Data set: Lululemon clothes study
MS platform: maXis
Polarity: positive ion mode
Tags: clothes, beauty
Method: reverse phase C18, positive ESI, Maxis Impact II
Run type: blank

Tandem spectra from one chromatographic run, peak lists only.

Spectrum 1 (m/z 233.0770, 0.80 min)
++++, over 50%: [233.0769]
+++, 15 to 50%: [214.1470, 199.0986, 124.0487, 141.0526, 205.0597, 181.0479, 141.0905, 214.1062]
++, 4 to 15%: [181.0881]

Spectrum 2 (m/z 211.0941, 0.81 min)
++++, over 50%: [211.0914, 149.0607]
+++, 15 to 50%: [105.0334, 143.0369, 150.0595, 194.0775, 195.0692, 106.0365, 134.1039, 193.0883]

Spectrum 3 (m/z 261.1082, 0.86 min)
++++, over 50%: [261.1100]
+++, 15 to 50%: [209.1679, 183.1068, 197.1138, 243.2060, 113.0582, 95.0460, 99.0421, 97.0642, 207.1186]

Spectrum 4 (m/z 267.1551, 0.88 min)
++++, over 50%: [267.1583]
+++, 15 to 50%: [249.1383, 238.9947, 237.0253, 135.0979, 171.1134, 232.2392, 248.0534, 250.1026]
++, 4 to 15%: [199.0901]

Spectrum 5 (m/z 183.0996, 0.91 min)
++++, over 50%: [183.1017]
+++, 15 to 50%: [111.0411, 110.1029, 167.0711, 141.9654, 178.9887, 167.1124, 111.0873, 159.9465, 165.0515]

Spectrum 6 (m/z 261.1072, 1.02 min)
++++, over 50%: [261.1104]
+++, 15 to 50%: [111.0325, 123.1148, 227.1313, 167.0830, 151.0762, 176.0961, 216.0783, 243.1658, 160.0848]

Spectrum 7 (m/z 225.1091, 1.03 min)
++++, over 50%: [225.1115]
+++, 15 to 50%: [109.0625, 209.1537, 133.1076, 147.0885, 191.1425, 207.0930, 167.1199, 206.0768, 209.1212]

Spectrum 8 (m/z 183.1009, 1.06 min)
++++, over 50%: [183.0971]
+++, 15 to 50%: [159.9738, 165.0741, 113.0582, 155.1047, 131.9726, 139.0755, 109.0624, 95.0479, 167.0708]

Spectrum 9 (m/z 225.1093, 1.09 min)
++++, over 50%: [225.1105]
+++, 15 to 50%: [109.1060, 172.0861, 127.1153, 207.1013, 191.1068, 207.0612, 209.1670, 95.0518, 149.0949]

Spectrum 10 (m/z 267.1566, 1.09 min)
++++, over 50%: [267.1552]
+++, 15 to 50%: [249.1430, 153.0504, 257.0885, 249.1225, 105.0689, 228.9817, 141.0884, 111.9850, 249.0608]

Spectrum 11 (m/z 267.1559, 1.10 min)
++++, over 50%: [267.1562]
+++, 15 to 50%: [85.0634, 231.1228, 113.0114, 199.0247, 250.1143]
++, 4 to 15%: [152.0809, 249.0572, 249.1834, 161.1013]

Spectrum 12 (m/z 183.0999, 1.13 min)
++++, over 50%: [183.0985, 159.9673, 111.0847]
+++, 15 to 50%: [147.0833, 162.0076, 155.1094, 141.9553, 165.0861, 97.0660, 165.1025]

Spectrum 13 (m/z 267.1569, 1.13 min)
++++, over 50%: [267.1565]
+++, 15 to 50%: [99.0756, 115.1086, 204.0117, 184.0644, 199.1317, 187.0048, 231.1382, 249.1800, 246.0244]

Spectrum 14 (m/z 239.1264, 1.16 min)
++++, over 50%: [163.0766, 193.0141, 221.1545, 162.0941, 139.0732, 133.0501, 164.0778]
+++, 15 to 50%: [137.0515, 203.1086, 165.0972]

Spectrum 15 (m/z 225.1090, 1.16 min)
++++, over 50%: [225.1112]
+++, 15 to 50%: [209.1528, 106.0799, 207.1409, 207.0957, 127.1060, 117.9053, 207.1731, 207.1187, 163.1124]

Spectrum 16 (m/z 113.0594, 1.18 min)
++++, over 50%: [113.0610]
+++, 15 to 50%: [112.5042]
++, 4 to 15%: [113.0286]

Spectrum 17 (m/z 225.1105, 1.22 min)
++++, over 50%: [225.1099]
+++, 15 to 50%: [207.1089, 105.0264, 209.1573, 191.1679, 151.1302, 165.1143, 191.1073, 137.0611, 207.1377]

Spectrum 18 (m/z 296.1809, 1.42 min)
++++, over 50%: [183.1002]
+++, 15 to 50%: [183.0743, 184.1018]
++, 4 to 15%: [278.1365, 143.1086, 204.0319, 235.0454, 280.2029, 171.9817, 230.1132]

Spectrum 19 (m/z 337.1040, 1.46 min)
++++, over 50%: [181.0853, 183.1055, 180.0903, 335.1919, 225.1045, 321.2695, 105.0322, 248.0907, 331.1389, 207.0941]

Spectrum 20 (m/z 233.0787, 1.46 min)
++++, over 50%: [233.0826]
+++, 15 to 50%: [101.0600, 199.1798, 154.0771, 217.1039, 199.1011, 215.0868, 231.0992, 138.0956, 187.0269]

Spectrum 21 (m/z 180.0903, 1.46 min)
++++, over 50%: [161.0107, 144.0895, 105.0343, 144.1110, 177.0300]
+++, 15 to 50%: [123.0440, 157.9751]

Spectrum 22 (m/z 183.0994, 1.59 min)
++++, over 50%: [183.0993]
++, 4 to 15%: [123.0824, 165.0855, 166.0991, 111.0827, 153.9485, 126.0644, 149.0973, 147.0810, 177.9791]

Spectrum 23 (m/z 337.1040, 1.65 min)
++++, over 50%: [337.0994, 181.0844]
+++, 15 to 50%: [182.0625, 318.2316, 335.1880]
++, 4 to 15%: [114.9549, 87.0421, 150.0520, 179.1107, 160.9752]

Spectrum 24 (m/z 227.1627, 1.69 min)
++++, over 50%: [149.0592, 167.0725]
+++, 15 to 50%: [97.9707, 211.1011, 105.0383, 209.1532, 119.0954, 149.1313, 192.1074, 121.0616]

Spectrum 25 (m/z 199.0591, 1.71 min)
++++, over 50%: [140.0468]
+++, 15 to 50%: [155.0670, 179.0869, 156.0710, 167.1275, 154.9559, 183.1056, 153.0653, 141.0482, 176.9691]

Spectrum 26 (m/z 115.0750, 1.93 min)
++++, over 50%: [115.0738]
+++, 15 to 50%: [97.0628, 86.0621]
++, 4 to 15%: [98.9351]

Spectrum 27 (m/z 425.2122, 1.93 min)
++++, over 50%: [225.1090, 223.0938, 291.0859, 139.0395]
+++, 15 to 50%: [292.0898, 123.0431, 224.0976, 226.1132]
++, 4 to 15%: [165.0547, 147.0450]

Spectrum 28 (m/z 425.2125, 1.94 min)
++++, over 50%: [291.0880, 223.0940, 225.1104]
+++, 15 to 50%: [139.0390, 292.0907, 165.0508, 123.0423, 227.0890, 224.0999]
++, 4 to 15%: [140.0490]

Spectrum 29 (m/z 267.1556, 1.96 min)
++++, over 50%: [267.1541]
+++, 15 to 50%: [139.0429, 139.0922, 189.1247, 249.2122, 155.0628, 167.1045, 185.0795, 186.0616, 163.0745]

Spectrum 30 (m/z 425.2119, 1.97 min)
++++, over 50%: [291.0865, 225.1093, 223.0939]
+++, 15 to 50%: [292.0884, 139.0376]
++, 4 to 15%: [224.0970, 123.0465, 226.1132, 291.0475, 207.0645]

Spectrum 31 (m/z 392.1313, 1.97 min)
++++, over 50%: [303.0871, 151.0397]
+++, 15 to 50%: [193.0850, 223.0965, 304.0853, 101.0940, 139.0403, 235.1004, 239.0190, 349.1713]

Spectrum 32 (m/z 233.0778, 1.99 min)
++++, over 50%: [233.0768]
+++, 15 to 50%: [217.1085, 199.0970, 197.1180, 111.0827, 157.1200, 158.0876]
++, 4 to 15%: [142.9942, 128.0803, 195.9020]

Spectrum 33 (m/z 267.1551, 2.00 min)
++++, over 50%: [267.1564, 249.1488]
+++, 15 to 50%: [263.0684, 142.1263, 232.1416, 152.1057, 194.0528, 235.0636, 165.0919, 251.0542]

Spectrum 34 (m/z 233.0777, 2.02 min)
++++, over 50%: [233.0809]
+++, 15 to 50%: [171.1054, 179.0656, 145.0497, 171.0676]
++, 4 to 15%: [123.0816, 197.1149, 101.0567, 161.0865, 210.0581]

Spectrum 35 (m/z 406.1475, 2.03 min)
++++, over 50%: [303.0873]
+++, 15 to 50%: [304.0887, 151.0398, 163.0361, 104.0697, 223.0916, 152.0445, 233.0767, 176.0722]
++, 4 to 15%: [206.0910]

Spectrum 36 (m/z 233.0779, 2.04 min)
++++, over 50%: [233.0782]
+++, 15 to 50%: [217.1114, 139.0825, 179.1133]
++, 4 to 15%: [107.0480, 197.1129, 181.8020, 209.0633, 211.1011, 215.0902]

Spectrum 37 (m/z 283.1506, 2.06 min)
++++, over 50%: [283.1499]
+++, 15 to 50%: [253.0841, 265.1381, 175.0904, 218.1556]
++, 4 to 15%: [95.0615, 225.1069, 147.0689, 203.8783, 185.0656]

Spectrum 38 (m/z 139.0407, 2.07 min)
++++, over 50%: [139.0417, 111.0188]
+++, 15 to 50%: [93.0644, 95.0829, 95.0479, 105.0689]
++, 4 to 15%: [102.9708]

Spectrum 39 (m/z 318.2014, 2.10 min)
++++, over 50%: [318.2030]
+++, 15 to 50%: [113.0688, 160.0795, 237.0096, 303.1978, 107.0872, 159.0782, 201.1068, 115.0724, 200.1421]

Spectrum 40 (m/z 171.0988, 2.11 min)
++++, over 50%: [171.0983]
+++, 15 to 50%: [155.0723, 95.0401, 154.0918, 125.0935, 153.0948, 143.1082, 132.0708, 155.1095]
++, 4 to 15%: [142.0551]

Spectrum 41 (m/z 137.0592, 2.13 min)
++++, over 50%: [137.0595]
++, 4 to 15%: [102.9730, 94.0411, 109.0937, 122.0357, 120.0800, 120.9808]

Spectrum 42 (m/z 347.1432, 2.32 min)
++++, over 50%: [185.0805]
+++, 15 to 50%: [211.0760, 311.1291, 186.0857, 153.0524, 313.1618, 233.0989]
++, 4 to 15%: [294.1182, 212.0802, 270.1249]

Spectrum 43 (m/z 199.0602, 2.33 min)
++++, over 50%: [140.0463, 199.0569]
+++, 15 to 50%: [155.0697, 183.1374, 182.1265, 125.0293, 155.0479, 95.0500, 143.0898, 123.0413]

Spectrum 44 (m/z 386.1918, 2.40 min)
++++, over 50%: [207.1394]
+++, 15 to 50%: [208.1422, 225.1470, 189.1298]
++, 4 to 15%: [149.0972, 163.1124, 95.0831, 351.1837, 384.2088, 174.1115]

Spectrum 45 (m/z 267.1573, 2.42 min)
++++, over 50%: [267.1556]
+++, 15 to 50%: [249.1184, 147.0448, 152.0739, 131.0841, 224.1408, 250.1622, 179.0096, 116.1023, 161.0916]

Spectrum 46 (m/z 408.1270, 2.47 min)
++++, over 50%: [278.1617, 408.1271]
+++, 15 to 50%: [250.0691, 106.0286, 124.0392, 279.1622, 125.0470, 235.0974, 161.1043, 205.0731]

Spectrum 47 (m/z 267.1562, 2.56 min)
++++, over 50%: [267.1545]
++, 4 to 15%: [131.0907, 123.0438, 160.0818, 191.1010, 231.1373, 249.1119, 205.1238, 99.0815, 187.0864]

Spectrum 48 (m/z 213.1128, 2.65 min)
++++, over 50%: [213.1117]
+++, 15 to 50%: [181.0829, 195.1344, 163.0755, 195.0993, 167.0703, 196.1095, 99.0399, 109.0663, 111.0784]

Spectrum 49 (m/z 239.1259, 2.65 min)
++++, over 50%: [239.1240, 205.1197]
+++, 15 to 50%: [221.1164, 164.0761, 111.1057, 97.0620, 99.0459, 220.1423, 163.0800, 111.0730]

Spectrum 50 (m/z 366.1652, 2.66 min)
++++, over 50%: [234.1223]
+++, 15 to 50%: [235.1266, 366.1691, 225.1134, 231.1835, 279.1175, 132.1005]
++, 4 to 15%: [121.0637, 210.0808, 283.1337]

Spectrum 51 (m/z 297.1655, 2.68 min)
++++, over 50%: [297.1682]
+++, 15 to 50%: [175.1089, 95.0867, 125.0981, 133.0661, 137.0514, 125.0580, 193.0831]
++, 4 to 15%: [147.1197, 233.1198]

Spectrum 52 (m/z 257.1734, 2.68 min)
++++, over 50%: [181.1206, 111.0796]
+++, 15 to 50%: [239.1263, 228.0455, 223.0917, 221.1503, 169.0820, 184.1700, 223.1411, 113.0593]

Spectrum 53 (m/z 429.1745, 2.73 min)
++++, over 50%: [251.1290, 233.1205]
+++, 15 to 50%: [201.0889, 219.1024, 179.0552, 189.0862, 227.1198, 249.1128, 203.0746, 234.1221]

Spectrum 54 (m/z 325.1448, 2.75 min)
++++, over 50%: [241.0853, 307.1353, 181.0486, 201.0931, 191.0715]
+++, 15 to 50%: [308.1916, 162.0842, 177.0542, 123.0818, 230.0865]

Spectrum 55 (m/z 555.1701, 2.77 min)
++++, over 50%: [181.0492]
+++, 15 to 50%: [343.1046, 311.1493, 552.3426, 296.1867]
++, 4 to 15%: [269.1371, 281.1347, 293.0753, 326.0994, 299.1581]

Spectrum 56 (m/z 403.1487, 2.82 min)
++++, over 50%: [113.0701]
+++, 15 to 50%: [319.1953, 251.0890, 123.0440, 311.0960, 239.1237, 350.0836, 369.1994, 143.1086, 151.1078]

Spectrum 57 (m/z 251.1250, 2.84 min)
++++, over 50%: [251.1257]
+++, 15 to 50%: [209.1155, 233.1346, 220.1045, 163.0667, 187.1088, 145.0978, 193.1027, 113.0587, 159.0785]

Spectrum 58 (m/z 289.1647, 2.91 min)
++++, over 50%: [130.1239, 237.0315, 189.0671, 209.1127, 235.1348, 217.1311, 253.1104, 115.0747, 152.1527, 271.1495]

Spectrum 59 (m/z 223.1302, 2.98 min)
++++, over 50%: [223.1322]
+++, 15 to 50%: [207.1330]
++, 4 to 15%: [159.1789, 193.0916, 204.1185, 179.1003, 145.0642, 175.0880, 198.1077, 99.0422]

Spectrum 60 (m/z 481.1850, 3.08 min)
++++, over 50%: [137.0615, 297.1129]
+++, 15 to 50%: [253.1384, 138.0625, 285.1127, 267.1578, 315.1213, 151.0375, 253.0837, 85.0635]

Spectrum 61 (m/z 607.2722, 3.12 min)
++++, over 50%: [265.1061]
+++, 15 to 50%: [307.1507, 167.0698, 205.0866, 217.0864, 235.0961, 401.1568, 190.0647, 383.1537, 173.0584]

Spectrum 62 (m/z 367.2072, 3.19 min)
++++, over 50%: [367.2068]
+++, 15 to 50%: [349.2010, 333.2096, 365.1929, 249.1531, 251.1272, 351.2168, 255.0431, 347.1410]
++, 4 to 15%: [313.1829]

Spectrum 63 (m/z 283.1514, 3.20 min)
++++, over 50%: [283.1504]
+++, 15 to 50%: [253.0849, 160.0850, 144.1114, 186.1270, 247.1342, 143.0852, 169.0877, 191.1074, 187.0946]

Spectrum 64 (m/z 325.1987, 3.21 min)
++++, over 50%: [325.2009]
+++, 15 to 50%: [113.0587, 289.1860, 223.1299, 323.1511, 291.1923]
++, 4 to 15%: [307.1806, 175.1252, 217.0194, 127.0785]

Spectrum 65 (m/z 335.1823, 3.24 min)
++++, over 50%: [335.1839]
+++, 15 to 50%: [167.0555, 217.1628, 289.0966, 129.0741, 165.0921, 243.1006, 111.0745, 333.1593, 107.0502]

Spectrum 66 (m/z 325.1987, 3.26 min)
++++, over 50%: [325.1981]
+++, 15 to 50%: [137.0613, 309.2068, 163.0735, 230.0678]
++, 4 to 15%: [95.0846, 165.0883, 181.0488, 307.1363, 235.1335]

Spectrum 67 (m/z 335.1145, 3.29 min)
++++, over 50%: [230.0700]
+++, 15 to 50%: [105.0331, 285.0647, 207.0546, 179.0005, 225.0666]
++, 4 to 15%: [267.0549, 149.0569, 299.1915, 335.1118]

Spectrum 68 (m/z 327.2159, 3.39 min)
++++, over 50%: [309.2064, 143.1056, 125.0963, 99.0436, 310.2079, 107.0848]
+++, 15 to 50%: [126.0996, 93.0715, 109.0683, 195.1391]

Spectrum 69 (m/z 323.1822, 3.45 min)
++++, over 50%: [323.1837]
+++, 15 to 50%: [321.1683]
++, 4 to 15%: [167.0320, 207.0983, 197.1107, 159.1158, 223.0893, 161.0989, 167.0732, 95.0867]

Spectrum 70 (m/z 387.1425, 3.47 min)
++++, over 50%: [177.0519, 387.1416, 223.1688, 91.0524, 351.2189, 237.1186, 369.1843]
+++, 15 to 50%: [371.1576, 337.1055, 123.0436]

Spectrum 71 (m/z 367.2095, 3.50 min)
++++, over 50%: [367.2123, 365.1943]
+++, 15 to 50%: [349.2032, 365.2413, 109.0625, 225.1170, 217.1540, 97.0744, 105.0691, 215.0783]

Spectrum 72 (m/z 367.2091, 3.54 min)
++++, over 50%: [367.2075, 365.1902]
+++, 15 to 50%: [183.0858, 167.1074, 350.2153, 349.1981, 207.0648, 107.0876, 227.1450, 249.1251]

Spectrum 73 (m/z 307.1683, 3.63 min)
++++, over 50%: [307.1644, 273.1870, 291.1973]
+++, 15 to 50%: [107.0491, 109.0624, 131.0469, 121.0639, 173.0933, 291.1270, 287.0954]

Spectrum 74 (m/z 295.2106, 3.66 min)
++++, over 50%: [295.2099, 249.1084, 251.2219]
+++, 15 to 50%: [163.1134, 261.1905, 237.1510, 137.0959, 145.0570, 176.0485, 109.0687]

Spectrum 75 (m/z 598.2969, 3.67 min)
++++, over 50%: [184.0727, 598.2983]
++, 4 to 15%: [185.0772, 595.3293, 401.2106, 313.2005, 165.0520, 595.3360, 108.0582, 167.0724]

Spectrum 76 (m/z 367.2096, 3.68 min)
++++, over 50%: [367.2127]
+++, 15 to 50%: [165.0891, 99.0422, 365.1950, 107.0833, 349.1982, 165.1281, 95.0498, 105.0682, 127.0765]

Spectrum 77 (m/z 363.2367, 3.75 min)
++++, over 50%: [345.2255, 217.1441, 327.2198, 278.1466, 167.0749, 361.1658]
+++, 15 to 50%: [248.1189, 309.2073, 181.0554, 343.2157]

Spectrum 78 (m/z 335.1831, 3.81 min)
++++, over 50%: [335.1803]
++, 4 to 15%: [317.1740, 289.1131, 167.1093, 233.1500, 304.1278, 234.1576, 283.1171, 299.1960, 183.0985]

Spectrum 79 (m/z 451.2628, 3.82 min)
++++, over 50%: [451.2655]
+++, 15 to 50%: [449.2516, 431.2213, 303.0860, 245.1404, 449.2127, 309.1652, 335.1888, 240.0699]
++, 4 to 15%: [333.1674]

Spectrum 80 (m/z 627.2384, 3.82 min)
++++, over 50%: [209.0808]
+++, 15 to 50%: [417.1517, 211.0924, 167.0721, 173.0959, 385.1330, 207.0650, 351.2050, 181.0519, 177.0512]

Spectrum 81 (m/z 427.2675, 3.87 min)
++++, over 50%: [425.2127, 351.2081, 211.0942, 127.0725, 247.1326, 151.0384, 409.2572, 161.0559, 193.0884, 411.2746]

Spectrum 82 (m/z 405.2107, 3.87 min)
++++, over 50%: [387.2002, 245.1403, 369.1983, 213.1133]
+++, 15 to 50%: [231.1217, 227.1275, 163.0739, 217.1067, 218.1171, 403.2087]

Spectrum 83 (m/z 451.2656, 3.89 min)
++++, over 50%: [451.2637]
+++, 15 to 50%: [449.2497, 431.2354, 449.2126, 335.1841]
++, 4 to 15%: [203.1054, 393.2260, 449.1743, 223.1114, 248.0936]

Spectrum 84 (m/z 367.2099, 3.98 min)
++++, over 50%: [367.2098]
++, 4 to 15%: [349.2112, 277.2142, 365.2025, 267.1508, 165.0947, 141.0625, 351.2500, 141.1003, 259.1877]

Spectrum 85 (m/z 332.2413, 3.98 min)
++++, over 50%: [251.1645, 149.0596, 167.0690]
+++, 15 to 50%: [233.1473, 125.0968, 169.1080, 121.0639, 133.0983, 127.1131, 189.1080]

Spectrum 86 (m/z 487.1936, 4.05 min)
++++, over 50%: [325.1442]
+++, 15 to 50%: [326.1473]
++, 4 to 15%: [185.0975, 261.1105, 178.0609, 177.0545, 107.0478, 249.1444, 191.0705, 283.1550]

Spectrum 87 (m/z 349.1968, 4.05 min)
++++, over 50%: [349.1989]
++, 4 to 15%: [167.1059, 331.1834, 347.1777, 120.0821, 277.0617, 99.0520, 306.0761, 331.2187, 247.2070]

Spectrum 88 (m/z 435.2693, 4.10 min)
++++, over 50%: [435.2714]
+++, 15 to 50%: [401.2261, 319.1528, 433.2253, 231.1196, 433.2549, 227.1273, 383.2061]
++, 4 to 15%: [213.1129, 246.1437]

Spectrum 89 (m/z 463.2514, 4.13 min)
++++, over 50%: [445.2454, 227.1269, 245.1394, 446.2453, 427.2268]
+++, 15 to 50%: [261.1065, 407.2534, 443.2639, 427.2683, 97.0980]

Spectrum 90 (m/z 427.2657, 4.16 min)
++++, over 50%: [125.0981, 109.0644, 393.2609, 395.2373, 395.2788, 377.2682, 425.2489, 375.2557, 412.2805, 359.2181]

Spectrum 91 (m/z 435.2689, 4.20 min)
++++, over 50%: [435.2692]
++, 4 to 15%: [433.2559, 417.2640, 433.2249, 149.0926, 139.0814, 417.2245, 97.0995, 143.1183, 183.0934]

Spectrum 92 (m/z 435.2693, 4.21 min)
++++, over 50%: [435.2726]
+++, 15 to 50%: [377.2322]
++, 4 to 15%: [417.2574, 419.2792, 165.0938, 331.0775, 433.2556, 194.0991, 433.2056, 214.1214]

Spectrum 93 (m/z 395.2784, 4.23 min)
++++, over 50%: [175.0413, 245.1169, 393.2287, 361.2456, 395.2802, 109.0640, 155.1023, 393.2744, 209.1542]
+++, 15 to 50%: [341.2502]

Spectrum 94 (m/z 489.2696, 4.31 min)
++++, over 50%: [227.1271, 245.1389, 471.2576]
+++, 15 to 50%: [373.1638, 249.1890, 228.1295, 473.2442, 171.1039, 99.0796, 161.0636]

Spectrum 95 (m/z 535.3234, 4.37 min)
++++, over 50%: [535.3218]
+++, 15 to 50%: [533.3041, 519.3246, 517.3265, 519.3516, 291.1592]
++, 4 to 15%: [308.1879, 208.0714, 404.2376, 125.0938]

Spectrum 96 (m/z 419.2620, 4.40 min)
++++, over 50%: [401.2516, 217.1469, 227.1254, 111.0774, 402.2515, 215.1281, 417.1878, 385.2257, 149.1000]
+++, 15 to 50%: [99.0799]

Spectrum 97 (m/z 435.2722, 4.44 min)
++++, over 50%: [435.2706]
+++, 15 to 50%: [433.2554]
++, 4 to 15%: [213.1260, 433.2131, 397.2292, 417.2649, 93.0664, 205.0632, 415.2389, 173.1308]

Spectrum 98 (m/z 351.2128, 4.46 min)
++++, over 50%: [351.2115]
+++, 15 to 50%: [123.0373, 237.1199, 333.1741, 177.1306, 185.0873, 291.1722, 258.1657, 349.2828, 109.0997]

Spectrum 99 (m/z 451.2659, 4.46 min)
++++, over 50%: [451.2649, 449.2466]
+++, 15 to 50%: [449.1787, 449.2795, 320.6628, 415.2418, 193.1211, 95.0503, 393.3878, 241.1047]

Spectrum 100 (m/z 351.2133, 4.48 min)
++++, over 50%: [351.2141]
+++, 15 to 50%: [225.1434, 143.0703, 187.1165, 212.1381, 313.2137, 167.1040, 278.2259, 161.0559, 315.2047]

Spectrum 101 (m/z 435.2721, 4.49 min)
++++, over 50%: [435.2719]
+++, 15 to 50%: [433.2539, 227.1259]
++, 4 to 15%: [419.2494, 418.2578, 398.2766, 415.2358, 399.2391, 404.2325, 211.0981]

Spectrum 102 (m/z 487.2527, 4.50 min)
++++, over 50%: [245.1393, 227.1249, 469.2384, 299.1520]
+++, 15 to 50%: [300.1546, 163.1095, 189.1126, 171.1029, 207.1059, 111.0817]

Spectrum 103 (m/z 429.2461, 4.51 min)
++++, over 50%: [395.2784]
+++, 15 to 50%: [411.2393, 429.2499, 393.2557, 275.1211, 127.1151, 386.1703, 187.1063, 284.1443, 296.1864]

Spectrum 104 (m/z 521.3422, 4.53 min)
++++, over 50%: [521.3400, 519.3268, 519.2905]
+++, 15 to 50%: [221.1506, 387.2511, 518.2808, 453.1241, 503.3329, 191.0770, 189.1166]

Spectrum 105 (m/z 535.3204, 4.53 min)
++++, over 50%: [535.3220, 533.3106, 533.2680]
+++, 15 to 50%: [437.2167, 517.3209, 519.2990, 227.1252, 349.2022, 265.1058, 219.1013]

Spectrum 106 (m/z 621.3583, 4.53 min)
++++, over 50%: [619.3780]
+++, 15 to 50%: [121.1000, 227.1038, 351.2152, 257.1179, 373.2267, 413.2323, 619.3078, 475.2562, 307.1646]

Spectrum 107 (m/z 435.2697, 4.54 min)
++++, over 50%: [435.2708]
++, 4 to 15%: [433.2517, 399.2372, 245.1378, 433.2224]
+, up to 4%: [417.2548, 227.1311, 211.0925, 210.0839, 191.1089]

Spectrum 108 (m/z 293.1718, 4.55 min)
++++, over 50%: [123.0859, 275.2011, 293.1719, 169.1285, 111.0758, 204.1427, 277.2225, 291.1585, 251.1362, 121.1011]

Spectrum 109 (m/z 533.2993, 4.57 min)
++++, over 50%: [533.3051]
+++, 15 to 50%: [227.1230, 359.2067, 263.1577, 499.2814, 531.2914, 515.2890, 181.1181, 245.1276, 357.2014]

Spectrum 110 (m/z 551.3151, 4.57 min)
++++, over 50%: [551.3173]
+++, 15 to 50%: [335.1786, 549.3035, 549.3643, 517.2792, 533.2919, 349.1826, 531.3008, 297.1463, 517.3328]

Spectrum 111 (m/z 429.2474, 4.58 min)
++++, over 50%: [413.2541, 395.2754, 155.0948, 395.2416, 253.1457, 393.2585, 151.1103, 109.0645, 377.2642, 209.1729]

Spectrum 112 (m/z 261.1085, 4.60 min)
++++, over 50%: [261.1104]
+++, 15 to 50%: [161.1423, 200.0889, 178.1236, 239.0963, 224.1739]
++, 4 to 15%: [201.1043, 220.1400, 250.1026, 251.0641]

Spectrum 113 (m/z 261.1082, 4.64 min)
++++, over 50%: [261.1096]
+++, 15 to 50%: [95.0479, 233.1411, 159.0958]
++, 4 to 15%: [242.1914, 245.1353, 184.1376, 225.1556, 225.1198, 207.1427]

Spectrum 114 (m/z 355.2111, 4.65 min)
++++, over 50%: [167.1067]
+++, 15 to 50%: [355.2093, 107.0855, 189.1134, 168.1035, 264.1032, 108.0891, 209.1538, 353.1595, 109.0644]

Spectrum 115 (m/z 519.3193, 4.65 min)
++++, over 50%: [519.3125, 517.2946, 501.3147, 359.2355, 373.2240, 359.2006, 502.3148, 499.2734, 143.1086, 217.1420]

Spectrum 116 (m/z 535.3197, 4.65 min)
++++, over 50%: [535.3207, 533.3061]
+++, 15 to 50%: [184.0758, 335.1789, 477.2795, 327.1789, 363.2097, 419.2424, 387.2363, 189.1155]

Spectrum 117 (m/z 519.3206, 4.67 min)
++++, over 50%: [517.3175, 245.1396, 387.2389, 517.2770]
+++, 15 to 50%: [95.0481, 483.2841, 205.1261, 217.1468, 223.1376, 179.0685]

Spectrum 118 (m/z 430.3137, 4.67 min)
++++, over 50%: [395.2827, 430.3102]
+++, 15 to 50%: [243.1622, 245.1374, 227.1293, 413.2549, 393.2529, 377.2719, 395.2463, 407.2223]
